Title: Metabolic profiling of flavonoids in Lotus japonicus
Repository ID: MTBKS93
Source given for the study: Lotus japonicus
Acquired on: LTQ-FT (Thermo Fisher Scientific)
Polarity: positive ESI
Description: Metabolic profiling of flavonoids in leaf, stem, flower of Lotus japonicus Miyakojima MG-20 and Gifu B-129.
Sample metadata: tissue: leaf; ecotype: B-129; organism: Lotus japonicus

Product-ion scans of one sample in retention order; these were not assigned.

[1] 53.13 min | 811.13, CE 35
**++++ (50-100%)** 736.58
**+++ (20-50%)** 680.12
**++ (5-20%)** 666.11 681.10 722.65 737.52 788.10 789.08 793.20 801.73
**+ (0-5%)** 308.23 437.99 456.09 723.68 727.72 794.05

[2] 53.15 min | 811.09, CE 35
**++++ (50-100%)** 680.10 736.45 737.16
**++ (5-20%)** 438.10 665.83 666.67 681.17 722.34 722.96 727.77 787.83 788.61 793.24 802.12
**+ (0-5%)** 308.25 421.37 439.25 456.38 538.31 555.42 671.17 723.67 728.54 738.42 794.09 801.42

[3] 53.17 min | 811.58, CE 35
**++++ (50-100%)** 736.56
**+++ (20-50%)** 679.80 680.43
**++ (5-20%)** 438.07 666.04 681.19 722.34 723.01 737.56 788.17 789.06 793.20 801.79
**+ (0-5%)** 308.24 456.01 794.19

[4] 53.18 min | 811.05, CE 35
**++++ (50-100%)** 736.57
**+++ (20-50%)** 680.07 737.52
**++ (5-20%)** 665.77 666.52 680.98 722.44 723.09 787.84 788.66 793.15 801.71
**+ (0-5%)** 308.19 438.10 456.16 682.09 727.68 794.18

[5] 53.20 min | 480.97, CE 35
**++++ (50-100%)** 440.03
**++ (5-20%)** 438.04 439.05 441.07 457.48
**+ (0-5%)** 456.40

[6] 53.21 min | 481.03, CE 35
**++++ (50-100%)** 440.02
**++ (5-20%)** 438.99 441.06 457.53
**+ (0-5%)** 456.56 458.73

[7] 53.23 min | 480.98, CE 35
**++++ (50-100%)** 440.02
**++ (5-20%)** 438.02 439.19 441.07 456.83 457.70

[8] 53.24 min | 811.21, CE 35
**++++ (50-100%)** 680.03 736.30 737.01
**+++ (20-50%)** 788.10
**++ (5-20%)** 438.06 666.06 681.00 722.38 723.25 728.10 738.04 788.94 793.07 793.80 801.70
**+ (0-5%)** 308.32 439.20 456.16 555.36 658.00 682.03 727.45 729.03 738.82 789.70 794.43

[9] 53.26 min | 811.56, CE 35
**++++ (50-100%)** 736.57
**+++ (20-50%)** 680.10
**++ (5-20%)** 665.76 680.88 722.45 737.54 788.09 788.99 793.51 801.78
**+ (0-5%)** 438.06 579.34 666.55 723.60 728.00 792.70 802.53

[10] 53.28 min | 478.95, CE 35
**++++ (50-100%)** 438.01
**++ (5-20%)** 438.96 455.57
**+ (0-5%)** 454.82

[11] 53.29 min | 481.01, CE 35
**++++ (50-100%)** 438.18 440.13
**++ (5-20%)** 439.32 440.99 455.53 457.38

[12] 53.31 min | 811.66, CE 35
**++++ (50-100%)** 680.07 736.35 737.04
**+++ (20-50%)** 722.66 788.11 801.95
**++ (5-20%)** 308.19 437.91 456.01 666.01 680.87 681.57 727.63 738.13 793.14 794.34
**+ (0-5%)** 407.23 532.00 538.44 555.68 609.42 611.56 626.26 666.92 682.59 723.51 728.35 788.94
